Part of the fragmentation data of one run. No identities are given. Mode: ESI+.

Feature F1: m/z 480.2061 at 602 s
167.996	28
195.131	23
197.954	35
199.968	42
210.178	19
226.221	26
259.243	21
295.210	51
296.215	32
313.218	23
396.420	100
397.422	45
478.502	50
480.209	33

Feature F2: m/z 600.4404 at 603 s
173.132	100
174.133	32
185.135	31
199.147	15
255.215	56
259.169	56
263.043	23
264.225	14
283.204	13
296.254	17
301.208	21
303.229	15
488.374	15
597.504	13

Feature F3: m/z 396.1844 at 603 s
165.976	3
166.986	6
199.966	100
200.968	10
201.965	13
394.349	11

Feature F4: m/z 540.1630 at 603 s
221.018	3
281.294	4
282.279	8
283.283	4
291.098	100
292.102	29
293.093	5
373.176	65
374.181	11

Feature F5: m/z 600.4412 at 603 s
173.133	100
174.136	24
185.135	22
247.014	8
255.210	48
256.214	18
259.168	25
263.023	14
301.209	11
305.109	10
315.178	9
431.218	18
432.222	8
583.420	9

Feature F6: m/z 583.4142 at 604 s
173.132	100
174.137	31
175.031	11
185.135	18
187.108	12
192.181	10
203.140	10
255.215	16
257.153	13
282.297	14
298.289	9
307.109	9
376.323	11
419.290	10

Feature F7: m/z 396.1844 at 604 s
165.977	4
166.985	7
168.983	3
199.966	100
200.968	10
201.961	11
394.345	14

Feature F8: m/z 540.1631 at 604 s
221.020	7
225.049	6
257.110	9
258.128	5
259.125	4
282.278	6
291.099	100
292.100	27
293.099	13
337.179	4
373.177	77
374.179	13
375.171	8
420.332	4

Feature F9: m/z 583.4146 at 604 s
173.132	100
185.128	31
204.179	26
221.110	30
239.178	23
255.212	51
259.169	30
259.195	24
268.303	20
280.269	25
282.281	23
311.304	30
315.209	24
418.300	21

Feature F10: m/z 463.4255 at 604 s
223.066	4
256.264	100
257.269	18
258.270	5
274.276	5
283.163	5
337.869	4
338.340	83
339.351	12
362.040	4
363.362	4
376.172	4
460.343	4
461.398	5

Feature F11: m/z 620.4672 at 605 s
187.157	6
193.121	27
201.164	20
207.141	14
246.134	6
247.169	6
257.225	88
258.228	35
285.221	9
301.215	8
303.232	100
304.232	13
334.178	7
618.514	15

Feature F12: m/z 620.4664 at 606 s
179.103	7
193.123	26
201.166	19
205.131	5
233.151	5
247.171	5
257.226	100
258.229	24
268.211	5
285.225	13
286.227	6
303.232	71
304.237	22
617.513	4

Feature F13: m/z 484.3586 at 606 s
177.125	12
207.116	25
220.113	100
221.117	12
224.148	19
246.091	18
291.094	10
361.794	10
388.437	10
403.241	24
424.799	10
427.342	9
442.352	14
484.362	19

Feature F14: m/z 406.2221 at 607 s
167.993	20
168.076	1
168.995	2
169.990	3
199.964	1
210.005	2
217.190	1
231.131	1
278.221	1
291.080	2
292.244	1
403.211	1
403.353	1
406.224	100

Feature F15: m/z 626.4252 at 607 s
216.177	3
221.042	5
239.057	12
246.159	3
255.110	3
305.249	3
325.217	3
341.207	3
373.174	3
444.236	3
623.025	5
623.393	3
624.413	3
626.426	100

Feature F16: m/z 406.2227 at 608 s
167.994	21
168.052	1
168.083	1
168.997	4
169.993	1
388.216	3
404.363	1
406.223	100

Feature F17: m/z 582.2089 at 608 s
173.129	11
220.027	8
248.235	8
249.243	8
306.138	19
318.142	13
333.143	12
334.154	12
383.246	8
384.268	7
412.296	7
415.222	100
416.225	19
417.226	8

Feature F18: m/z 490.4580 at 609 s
182.190	13
247.240	5
252.233	9
265.253	4
282.271	4
284.293	100
285.299	18
364.356	51
365.358	13
420.420	56
421.418	19
490.460	4

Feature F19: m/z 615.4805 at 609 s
177.088	56
191.102	13
193.120	100
209.147	32
255.205	11
269.136	12
307.115	14
309.201	21
310.198	13
323.223	11
337.234	86
338.240	18
353.267	16
469.348	34

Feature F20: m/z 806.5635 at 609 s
233.177	23
237.114	16
343.146	17
467.260	17
575.495	16
601.524	59
602.516	30
602.565	18
623.497	100
624.505	56
747.496	69
748.503	36
749.499	21
804.521	16

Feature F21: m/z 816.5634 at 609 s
243.059	5
283.118	12
302.212	6
364.171	6
435.325	6
599.502	14
603.531	9
754.538	9
756.517	8
798.529	5
813.553	8
814.538	17
815.046	9
816.558	100

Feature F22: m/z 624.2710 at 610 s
173.150	7
221.047	7
258.229	6
305.076	17
345.163	11
361.138	47
362.143	8
417.197	18
512.143	20
568.212	70
569.209	29
570.212	16
622.029	12
624.270	100

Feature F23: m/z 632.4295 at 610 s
173.131	65
174.137	18
195.064	23
197.077	25
221.046	18
223.058	23
224.061	18
241.070	100
255.210	86
256.212	36
297.139	16
300.243	21
521.304	26
523.325	30

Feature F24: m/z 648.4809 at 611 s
188.110	17
190.121	47
245.116	27
286.142	92
287.147	23
304.154	56
322.162	36
360.216	19
378.224	100
379.227	20
406.217	26
434.285	19
490.354	26
646.251	70

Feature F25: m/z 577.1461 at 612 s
187.112	34
188.117	5
215.180	5
229.160	3
243.174	24
244.178	4
261.131	5
354.097	18
382.164	5
410.160	100
411.163	26
412.158	9
577.144	8

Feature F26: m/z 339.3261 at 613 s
191.174	8
224.121	7
224.141	8
247.246	8
256.263	100
257.267	15
274.223	6
284.299	6
337.355	12

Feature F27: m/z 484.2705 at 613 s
191.144	31
192.142	18
199.227	7
227.041	6
260.022	9
298.135	9
316.083	92
316.125	8
318.075	7
410.213	16
428.209	32
429.216	9
481.533	8
484.269	100

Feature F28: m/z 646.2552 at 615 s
215.044	7
217.122	3
286.141	13
304.148	3
309.092	6
322.165	4
350.158	4
351.186	4
378.223	6
491.351	3
535.331	5
643.512	4
644.533	6
646.254	100

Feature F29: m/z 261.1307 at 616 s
174.862	10
235.094	12
261.134	100

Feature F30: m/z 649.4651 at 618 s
213.074	10
215.045	8
216.049	6
304.154	5
318.175	4
325.201	4
425.216	6
477.319	7
535.323	7
537.336	32
538.357	8
587.428	5
647.454	31
649.464	100

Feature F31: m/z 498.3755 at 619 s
181.100	4
207.116	100
208.121	13
224.119	4
230.250	4
241.106	20
242.110	5
244.226	4
245.109	3
270.086	4
317.190	3
388.250	3
495.381	4
495.415	4

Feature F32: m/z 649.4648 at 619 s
213.074	12
214.079	9
240.138	4
245.116	6
365.197	4
535.320	13
536.339	4
537.336	31
538.346	4
587.424	4
589.445	5
647.260	4
647.450	30
649.465	100

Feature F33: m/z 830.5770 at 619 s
306.170	5
334.164	4
335.168	4
352.174	9
658.427	3
755.495	4
756.502	2
768.518	2
770.549	13
771.563	6
827.591	2
828.574	8
828.595	9
830.576	100

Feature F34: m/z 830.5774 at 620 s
244.176	3
307.168	3
334.167	5
335.173	8
352.168	3
598.401	3
755.505	4
756.513	4
770.556	14
771.556	7
774.559	3
828.557	5
828.597	7
830.573	100

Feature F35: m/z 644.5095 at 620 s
181.051	3
183.061	4
193.051	8
195.064	10
211.059	12
213.077	100
214.076	8
215.049	8
251.056	4
253.070	7
535.320	10
536.326	4
644.516	4

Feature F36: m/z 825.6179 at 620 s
259.095	6
260.156	7
306.168	9
334.163	100
335.169	24
352.176	61
353.183	11
370.177	7
473.300	10
474.299	7
511.278	7
529.359	6
530.375	7
622.397	6

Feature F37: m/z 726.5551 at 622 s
208.139	26
210.078	22
238.075	19
250.144	100
294.134	59
312.143	30
350.212	15
382.219	44
424.266	27
480.339	27
555.412	16
559.287	21
589.526	23
666.531	52

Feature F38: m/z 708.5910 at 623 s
197.140	9
209.131	10
257.226	7
295.188	7
349.223	9
377.324	100
378.327	13
378.396	8
379.322	7
393.309	7
395.299	8
418.263	11
436.266	8
706.529	24

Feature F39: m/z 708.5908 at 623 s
187.110	7
191.107	6
252.195	5
253.196	6
295.234	6
307.108	5
363.178	9
377.319	100
378.320	20
393.319	7
394.323	7
543.405	5
706.526	16
706.941	6

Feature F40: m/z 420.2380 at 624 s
167.993	10
168.015	8
198.185	10
208.117	11
218.039	11
260.238	23
294.070	9
337.275	15
351.306	16
355.752	8
403.204	8
418.243	13
418.407	8
420.238	100

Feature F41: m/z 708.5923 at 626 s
197.129	5
213.166	4
215.146	4
225.160	3
243.172	4
251.180	7
253.203	3
377.322	100
378.322	33
378.361	3
393.314	12
706.527	5

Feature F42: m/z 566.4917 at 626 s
203.180	20
208.166	20
263.232	19
278.246	18
282.279	64
288.238	19
309.322	19
310.311	100
327.183	33
449.386	22
467.400	18
548.486	32
549.474	22
566.484	23

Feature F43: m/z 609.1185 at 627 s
219.079	7
229.155	8
277.190	8
323.327	6
378.192	7
414.141	15
415.156	9
442.134	100
443.141	43
443.254	9
444.135	16
445.137	8
496.820	7
606.426	8

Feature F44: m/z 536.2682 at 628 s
207.119	4
225.129	5
261.217	4
282.278	6
295.209	100
296.212	17
297.209	7
313.219	10
369.277	12
370.292	3

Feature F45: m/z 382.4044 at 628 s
199.963	1
201.961	1
270.273	1
307.958	1
326.197	1
326.344	14
327.346	2
363.203	1
365.284	2
382.405	100

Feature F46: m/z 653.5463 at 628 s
192.138	19
218.119	8
220.098	46
225.080	7
236.127	10
238.104	7
262.109	62
263.112	13
264.124	100
265.130	30
280.120	25
282.131	30
283.139	13
544.359	28

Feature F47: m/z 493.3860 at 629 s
198.220	6
244.215	7
246.174	5
266.250	8
269.136	17
270.147	8
380.776	5
381.261	100
382.263	31
435.159	5
450.519	6
461.476	6
491.474	5
493.381	74

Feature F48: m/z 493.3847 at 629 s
192.093	10
231.139	6
269.136	27
283.098	5
378.138	5
381.264	100
382.267	25
383.176	4
392.321	4
427.799	5
490.315	5
491.461	5
491.537	7
493.386	76

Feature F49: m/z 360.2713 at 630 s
176.056	5
255.158	5
278.247	2
358.310	13
360.271	100

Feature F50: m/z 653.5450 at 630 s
190.119	9
192.141	22
193.140	5
218.116	9
236.127	8
262.102	4
263.111	3
264.123	100
265.127	11
282.132	22

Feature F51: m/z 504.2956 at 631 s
167.994	100
169.001	15
169.990	10
187.147	5
189.169	7
207.173	8
245.225	37
246.227	8
263.234	16
284.298	8
308.809	5
352.272	5
363.809	5
414.391	6

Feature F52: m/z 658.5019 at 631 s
207.065	3
225.073	4
226.080	2
227.090	3
259.248	2
264.129	2
265.125	5
266.123	2
434.252	4
544.357	4
546.379	24
547.385	9
656.482	10
658.500	100

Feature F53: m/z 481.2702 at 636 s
171.998	8
204.084	8
209.118	7
227.207	7
231.211	6
236.242	7
254.249	15
282.278	8
284.238	7
314.285	15
344.240	100
345.247	24
395.979	8
400.254	7

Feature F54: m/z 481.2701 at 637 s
181.120	11
191.062	12
225.151	11
244.057	13
253.045	11
310.306	21
318.277	13
334.126	11
344.240	100
345.240	24
421.206	9
437.378	11
462.255	11
478.437	15

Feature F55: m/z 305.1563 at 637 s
185.087	19
216.895	12
217.019	11
232.079	5
303.141	12
305.156	100

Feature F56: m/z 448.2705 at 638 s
167.999	52
168.042	20
169.000	12
170.098	18
220.969	15
343.012	18
374.039	12
384.946	11
429.371	11
433.435	17
435.331	10
445.236	17
445.260	20
448.270	100

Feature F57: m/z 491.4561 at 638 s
207.023	14
247.103	14
255.048	11
284.294	100
285.295	42
286.291	10
295.021	13
308.819	15
318.787	23
337.277	10
366.372	83
367.377	43
470.271	9
488.379	9

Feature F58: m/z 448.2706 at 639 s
167.994	22
168.999	8
169.995	29
170.041	13
190.069	10
227.041	16
247.250	8
289.103	13
312.060	9
337.213	12
369.359	13
414.288	9
429.295	14
448.267	100

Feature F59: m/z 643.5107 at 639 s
177.088	76
179.103	22
193.084	8
193.121	100
194.124	17
209.141	10
265.171	11
337.231	45
338.235	14
465.222	9
497.378	21
498.391	30
625.437	10
641.500	9

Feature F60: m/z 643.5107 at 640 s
177.088	100
178.087	14
193.119	98
269.055	11
337.237	75
338.239	27
353.268	12
458.227	11
460.155	12
497.375	57
498.385	38
558.529	11
569.354	12
640.404	19

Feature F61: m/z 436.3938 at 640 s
182.013	3
194.076	4
219.098	5
268.221	3
289.104	5
324.277	8
329.202	3
336.270	4
369.266	4
394.272	4
434.259	13
434.388	3
434.496	3
436.393	100

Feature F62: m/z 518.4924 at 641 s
182.195	9
189.155	6
234.226	10
249.235	6
251.058	6
252.238	11
312.328	100
313.327	20
428.209	5
448.451	85
449.456	34
515.357	8
516.467	11
516.498	7

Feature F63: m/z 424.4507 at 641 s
206.097	6
242.243	6
256.263	100
257.264	38
258.269	9
260.214	6
270.276	10
336.270	9
337.294	8
351.289	5
369.229	5
407.378	5
422.376	53
422.434	6

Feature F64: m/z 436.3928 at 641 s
167.995	3
184.018	2
185.140	4
215.177	3
269.985	3
311.194	2
323.265	2
352.363	2
366.331	3
388.234	2
434.257	24
434.442	4
436.395	100

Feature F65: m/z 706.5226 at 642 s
184.069	14
259.245	16
377.325	24
418.258	14
468.274	14
482.277	20
548.384	21
581.301	30
594.397	66
595.405	32
612.435	16
645.529	14
704.714	17
706.518	100

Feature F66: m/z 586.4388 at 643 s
218.199	4
243.213	4
301.139	4
316.233	4
330.207	4
362.188	9
363.185	5
418.254	38
419.249	10
474.311	100
475.317	33
476.317	6
530.376	18
531.388	12

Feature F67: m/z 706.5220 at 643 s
283.262	16
309.126	10
377.320	18
395.297	19
438.280	10
474.313	18
475.313	10
530.388	20
581.299	24
594.401	27
595.405	21
604.455	16
691.486	22
706.532	100

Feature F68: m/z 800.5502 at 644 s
197.090	4
213.056	7
217.104	8
218.103	5
229.080	4
231.097	6
235.107	5
447.297	6
475.177	4
589.550	5
705.520	100
706.532	60
707.528	12
796.539	5

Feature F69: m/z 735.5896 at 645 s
184.084	25
191.143	13
224.131	14
279.141	23
390.359	15
391.261	100
392.267	40
521.393	50
522.397	14
555.997	17
623.465	16
651.528	23
732.437	31
733.501	13

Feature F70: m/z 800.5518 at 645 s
215.066	13
216.063	13
229.083	26
233.179	14
245.228	16
266.247	14
447.313	19
495.265	20
586.430	18
611.406	16
705.519	100
706.524	71
706.891	13
722.427	20

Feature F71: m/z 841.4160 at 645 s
297.276	7
415.184	13
416.184	6
457.175	8
563.226	100
564.238	18
565.227	8
619.298	22
620.292	32
675.345	16
676.363	8
711.298	15
747.491	6
768.347	6

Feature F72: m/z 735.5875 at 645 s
201.096	15
216.175	16
233.134	19
279.135	15
375.295	18
391.256	100
392.255	49
393.407	16
409.273	45
521.387	23
522.395	30
540.405	16
732.432	33
735.582	26

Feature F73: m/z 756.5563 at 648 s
177.161	8
179.076	8
184.076	100
191.103	8
197.082	48
230.194	8
237.112	15
300.176	10
317.182	8
342.180	8
355.067	19
438.368	9
739.547	12
756.557	11

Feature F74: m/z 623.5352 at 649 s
235.202	15
257.226	19
305.097	14
349.286	100
363.167	21
367.303	13
385.306	41
386.308	15
399.139	15
455.201	22
467.232	36
511.255	14
512.260	25
537.310	19

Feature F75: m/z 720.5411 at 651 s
313.080	11
324.138	9
436.264	8
438.297	9
496.293	25
497.296	15
549.402	9
577.524	32
578.522	21
579.522	15
608.420	67
609.420	18
718.044	10
720.541	100

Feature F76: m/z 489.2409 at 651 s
176.142	5
187.009	5
218.191	6
233.811	6
265.254	5
288.271	25
318.793	14
322.257	100
323.259	33
324.249	10
359.824	5
445.862	7
472.338	5
487.392	13

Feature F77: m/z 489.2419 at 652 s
188.998	7
205.173	7
218.195	6
223.156	11
232.200	6
253.183	7
288.270	25
289.274	7
322.256	100
323.262	32
408.787	7
486.396	6
487.287	6
487.355	12

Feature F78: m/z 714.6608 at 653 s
252.268	53
264.267	40
265.253	36
282.278	100
296.287	42
300.296	86
575.496	29
577.508	60
660.632	58
669.409	34
678.635	49
679.644	28
696.650	96
697.643	75

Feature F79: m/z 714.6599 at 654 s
264.265	85
278.283	32
282.278	100
300.295	44
314.303	31
575.495	34
576.504	40
577.524	26
678.639	53
679.653	34
696.634	51
697.650	33
698.648	21
712.546	23

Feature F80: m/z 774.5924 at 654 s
184.075	39
237.216	23
247.061	22
275.179	22
285.092	26
355.074	45
373.102	32
391.279	23
511.357	88
512.366	54
513.363	23
771.593	29
772.558	21
774.595	100

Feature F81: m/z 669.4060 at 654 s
309.273	59
327.076	50
353.098	100
432.140	66
439.204	56
454.224	49
500.307	43
543.262	81
555.290	44
557.267	50
575.518	46
591.355	56
601.407	58
669.404	50

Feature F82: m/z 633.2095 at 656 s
229.171	12
244.173	14
340.082	35
354.098	47
355.098	21
356.101	17
396.148	40
397.140	15
410.160	44
411.163	15
438.231	12
466.222	100
467.224	16
633.218	33

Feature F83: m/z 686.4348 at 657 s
239.056	51
295.115	11
327.075	13
353.091	12
439.210	12
465.219	14
479.235	13
543.267	23
557.279	24
565.344	33
591.358	29
592.372	13
669.409	100
670.410	35

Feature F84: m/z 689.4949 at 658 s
195.063	22
197.081	33
223.061	45
241.069	100
543.273	26
557.283	22
565.346	36
577.369	35
579.385	37
591.365	23
592.364	37
669.402	64
670.410	66
689.494	67

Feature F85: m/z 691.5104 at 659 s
242.076	3
280.243	2
422.246	2
575.506	8
577.358	6
578.385	3
579.386	15
580.391	6
606.289	2
635.450	2
667.322	3
671.413	3
689.499	21
691.510	100

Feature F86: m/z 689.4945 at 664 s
195.065	20
197.077	8
223.058	8
241.076	27
242.084	6
297.136	9
335.284	7
465.242	10
467.263	9
577.374	28
578.371	15
579.385	21
591.367	8
689.501	100

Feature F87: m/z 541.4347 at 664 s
175.018	7
199.963	9
235.091	8
261.124	43
282.302	12
343.085	9
389.170	8
401.275	100
402.301	21
403.283	7
416.298	8
457.146	9
539.401	17
541.435	93

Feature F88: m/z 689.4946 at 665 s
223.067	4
241.070	10
299.059	4
465.242	7
565.344	5
566.343	5
575.511	4
577.374	20
578.381	10
591.354	4
634.452	6
669.413	10
670.402	4
689.497	100

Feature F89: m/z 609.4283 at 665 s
187.146	6
241.190	6
247.210	11
248.206	6
284.259	7
286.219	5
324.291	6
325.161	5
400.740	6
415.321	5
457.305	6
565.474	5
607.560	6
609.428	100

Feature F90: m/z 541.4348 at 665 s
261.122	30
261.180	6
279.128	6
283.302	10
296.288	7
301.004	5
372.256	7
376.077	5
401.278	91
402.277	13
403.289	10
485.116	6
539.417	15
541.436	100

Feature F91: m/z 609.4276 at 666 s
167.993	3
207.104	4
216.178	4
223.040	3
247.210	3
260.239	5
268.161	3
268.975	3
311.297	3
356.078	3
415.322	3
466.961	3
532.260	4
609.428	100

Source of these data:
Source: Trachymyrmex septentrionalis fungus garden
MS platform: maXis
Method: C18 reversed phase, ESI, maXis Q-TOF
Material: fungus garden
Extract: dichloromethane/methanol
Study: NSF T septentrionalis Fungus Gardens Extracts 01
